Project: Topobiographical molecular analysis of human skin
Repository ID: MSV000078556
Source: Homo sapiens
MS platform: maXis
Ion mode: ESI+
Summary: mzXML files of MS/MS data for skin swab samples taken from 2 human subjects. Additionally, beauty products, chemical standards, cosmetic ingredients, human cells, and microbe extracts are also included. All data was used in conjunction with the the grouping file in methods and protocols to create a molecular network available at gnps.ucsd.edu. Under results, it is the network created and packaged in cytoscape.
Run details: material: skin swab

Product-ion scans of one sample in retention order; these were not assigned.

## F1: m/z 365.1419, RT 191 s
142.931[241],
183.152[253],
185.115[1000],
193.132[313],
205.132[241],
243.098[265],
300.143[301],
343.215[265],
363.158[277]

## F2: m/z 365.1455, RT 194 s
185.068[488],
185.114[1000],
188.049[511],
250.204[605],
267.799[488],
303.051[511],
323.886[442],
341.182[442],
345.157[349]

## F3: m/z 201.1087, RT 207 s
101.061[196],
102.064[56],
106.990[56],
110.103[56],
111.044[644],
112.050[62],
124.043[76],
129.055[445],
129.953[59],
130.060[120],
131.058[62],
137.102[62],
141.966[67],
143.997[109],
147.066[134],
156.137[64],
156.945[64],
158.120[67],
162.009[59],
177.982[115],
183.102[162],
201.112[1000]

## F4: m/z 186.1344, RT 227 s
97.970[309],
101.951[173],
110.971[209],
115.973[200],
126.970[173],
127.091[173],
129.088[191],
143.956[191],
145.105[618],
146.033[200],
160.998[227],
162.013[536],
163.116[1000],
164.114[164],
171.062[218],
181.129[327],
181.952[145],
182.126[191]

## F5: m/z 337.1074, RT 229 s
105.030[89],
151.039[64],
160.996[58],
179.002[64],
197.008[64],
212.975[64],
217.079[58],
220.107[98],
227.924[70],
239.972[52],
257.985[89],
267.052[61],
273.879[67],
279.051[43],
284.031[70],
295.025[52],
297.066[116],
298.068[43],
299.063[58],
314.051[67],
315.073[49],
337.105[1000]

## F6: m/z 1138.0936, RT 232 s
217.084[311],
218.088[133],
337.118[67],
570.835[60],
836.519[73],
943.994[1000],
944.373[60],
944.996[136],
945.988[51]

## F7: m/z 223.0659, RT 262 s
117.014[197],
118.997[188],
133.929[171],
142.962[188],
147.032[162],
147.109[205],
149.025[231],
154.003[179],
155.021[214],
161.946[179],
162.010[291],
163.063[179],
164.981[171],
165.024[214],
166.017[179],
171.018[197],
190.999[496],
199.935[171],
207.032[761],
208.034[444],
209.009[598],
223.064[1000]

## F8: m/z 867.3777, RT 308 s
275.028[68],
279.962[52],
399.363[52],
437.193[144],
438.201[58],
453.167[1000],
454.170[428],
455.167[144],
456.153[71],
582.085[58],
604.471[50],
648.641[50],
761.508[73]

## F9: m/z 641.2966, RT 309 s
119.087[195],
166.039[156],
184.045[96],
198.059[99],
233.075[379],
242.082[99],
245.097[188],
254.103[99],
260.051[99],
300.113[337],
301.117[121],
393.110[110],
434.184[1000],
434.687[943],
435.184[344],
435.687[138],
437.192[184],
439.994[96],
453.161[138],
471.164[170],
499.160[110],
641.289[865]

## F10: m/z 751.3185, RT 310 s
173.097[58],
183.917[50],
186.007[68],
243.098[58],
303.120[44],
337.101[107],
428.943[60],
437.192[1000],
437.326[58],
438.195[369],
439.203[144],
453.162[55],
476.052[50],
524.135[52],
548.658[63],
698.235[55]

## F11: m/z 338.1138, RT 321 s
128.981[769],
141.959[769],
162.001[1000],
174.985[884],
182.915[807],
202.072[884],
211.957[846],
217.941[807],
228.086[846],
230.090[807],
235.071[961],
280.063[538],
312.372[884],
314.220[807]

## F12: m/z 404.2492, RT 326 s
95.051[60],
107.048[85],
135.080[407],
136.087[98],
149.064[55],
161.094[83],
162.110[53],
173.091[60],
191.107[1000],
192.113[173],
209.119[78],
223.901[50],
237.149[731],
238.152[136],
252.115[55],
298.770[50],
311.172[55],
323.158[136],
324.174[55],
326.169[48],
358.185[53],
382.197[48]

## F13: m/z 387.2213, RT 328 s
107.052[91],
118.074[80],
119.087[87],
133.063[175],
135.082[198],
143.998[84],
145.068[84],
147.082[137],
148.085[84],
161.094[87],
173.096[202],
175.114[80],
191.108[1000],
192.107[361],
197.106[76],
237.148[639],
238.151[95],
281.345[91],
299.056[72],
357.223[72],
369.205[68],
371.187[49]

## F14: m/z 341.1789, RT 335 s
100.968[54],
103.056[49],
105.029[84],
105.069[82],
107.048[74],
131.047[66],
133.065[142],
135.079[84],
145.066[43],
147.079[74],
161.096[95],
163.075[91],
173.095[247],
189.086[47],
191.107[1000],
192.110[109],
202.092[43],
209.117[80],
323.161[103],
325.142[146],
326.146[70]

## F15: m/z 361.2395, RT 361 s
105.031[694],
135.045[388],
147.046[449],
163.076[1000],
164.079[347],
213.061[428],
219.123[388],
295.060[428],
322.224[449]

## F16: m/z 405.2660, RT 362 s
131.992[61],
245.073[64],
311.838[53],
332.900[56],
334.367[61],
335.160[39],
337.183[53],
343.860[53],
358.904[53],
381.191[59],
383.831[59],
405.261[1000]

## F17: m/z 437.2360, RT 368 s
193.116[70],
337.110[81],
352.862[89],
353.170[81],
353.845[81],
389.178[70],
403.046[81],
417.730[74],
437.230[1000]

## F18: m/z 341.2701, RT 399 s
115.058[49],
119.090[39],
129.990[39],
163.079[136],
233.073[41],
281.865[55],
283.871[39],
296.886[47],
309.158[43],
323.249[41],
341.267[1000]

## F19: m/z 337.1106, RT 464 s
109.028[1000],
137.063[1000],
151.097[917],
207.174[792],
217.871[875],
316.914[792],
335.178[792]

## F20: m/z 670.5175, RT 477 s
107.969[108],
205.116[58],
231.210[92],
244.168[104],
267.142[79],
297.171[92],
355.189[100],
390.894[83],
401.727[83],
441.882[79],
474.843[92],
530.289[112],
531.828[79],
561.723[79],
587.138[79],
625.492[92],
653.485[62],
670.508[1000]

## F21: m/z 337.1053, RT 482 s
276.880[44],
319.279[60],
337.105[1000]

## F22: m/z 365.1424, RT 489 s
133.065[905],
295.826[1000],
300.922[905],
324.172[953],
331.892[905],
347.268[1000],
363.226[953]

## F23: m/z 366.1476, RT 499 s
314.269[1000],
328.215[880]

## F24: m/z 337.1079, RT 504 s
121.105[50],
125.133[53],
132.994[56],
135.119[71],
151.974[58],
153.039[50],
224.887[63],
247.244[53],
254.242[53],
255.162[56],
303.302[71],
318.215[63],
321.313[74],
322.315[42],
335.298[50],
337.105[1000]

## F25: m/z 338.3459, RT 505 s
111.118[576],
150.136[394],
156.134[318],
163.146[348],
181.145[424],
184.165[348],
184.890[288],
198.182[303],
213.204[303],
235.974[303],
251.246[303],
265.256[258],
279.211[303],
303.311[273],
321.318[561],
338.343[1000]

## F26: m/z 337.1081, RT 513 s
268.261[74],
319.280[70],
335.173[130],
335.221[81],
337.103[1000]

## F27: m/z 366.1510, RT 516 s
107.965[734],
141.166[901],
191.907[700],
195.204[834],
242.918[700],
244.100[634],
257.030[634],
273.145[1000],
341.707[734]

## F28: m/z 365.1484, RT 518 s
158.967[484],
226.955[839],
243.094[516],
254.096[1000]

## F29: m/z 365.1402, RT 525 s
107.963[66],
141.113[57],
145.959[45],
158.969[50],
184.889[45],
243.101[45],
244.097[52],
365.137[1000]

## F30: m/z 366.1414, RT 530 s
128.953[244],
184.886[222],
254.899[211],
301.885[278],
318.892[222],
366.139[1000]

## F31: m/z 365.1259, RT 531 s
133.084[954],
133.102[954],
159.114[1000],
159.961[864],
363.279[909]

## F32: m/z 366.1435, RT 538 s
125.135[913],
159.114[826],
179.090[826],
198.863[826],
243.102[1000],
245.144[1000],
252.881[1000]

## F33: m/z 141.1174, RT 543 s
112.087[1000],
117.981[206],
126.968[272]

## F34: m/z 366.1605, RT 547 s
112.086[864],
136.024[955],
179.088[1000]

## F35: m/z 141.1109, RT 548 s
112.046[55],
112.087[420],
113.088[58],
139.130[66],
141.113[1000]

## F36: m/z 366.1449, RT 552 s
189.139[769],
193.199[1000],
194.855[731],
197.970[731],
207.137[885],
216.924[731],
221.220[808],
243.095[500],
327.179[731]

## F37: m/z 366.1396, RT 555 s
99.057[115],
151.098[121],
176.974[145],
188.882[145],
243.095[133],
281.999[115],
345.256[115],
349.324[115],
350.253[115],
366.141[1000]

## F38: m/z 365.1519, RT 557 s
131.082[1000],
158.964[956],
235.211[913],
243.102[695],
251.271[913],
331.193[826]

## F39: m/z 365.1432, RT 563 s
94.905[345],
151.095[1000],
217.197[379],
363.219[328]

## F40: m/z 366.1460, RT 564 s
132.997[815],
142.117[1000],
149.028[777],
243.097[777],
277.142[704]

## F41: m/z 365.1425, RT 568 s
98.971[457],
129.985[886],
158.966[543],
243.104[1000],
244.112[543],
279.032[629],
319.269[657],
363.177[629]

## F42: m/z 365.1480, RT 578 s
363.183[1000]

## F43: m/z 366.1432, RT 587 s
111.052[172],
203.065[190],
292.759[190],
347.316[164],
364.269[164],
366.139[1000]

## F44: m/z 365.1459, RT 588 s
145.966[600],
226.949[1000],
244.109[475],
265.115[625]

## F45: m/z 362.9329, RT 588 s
105.031[953],
107.967[424],
157.102[235],
163.077[1000],
226.949[459],
265.248[235],
294.947[153],
319.294[247],
319.841[259],
361.202[224]

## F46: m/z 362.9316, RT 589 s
105.036[490],
106.038[333],
107.966[412],
139.976[471],
158.961[647],
163.075[1000],
164.081[373],
165.080[490],
203.173[373],
226.951[294],
328.025[373],
331.212[392],
361.259[588]

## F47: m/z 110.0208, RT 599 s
89.012[260],
90.008[1000],
91.002[240],
97.012[212],
98.003[240],
99.012[981],
100.013[212],
101.014[212],
110.018[192]
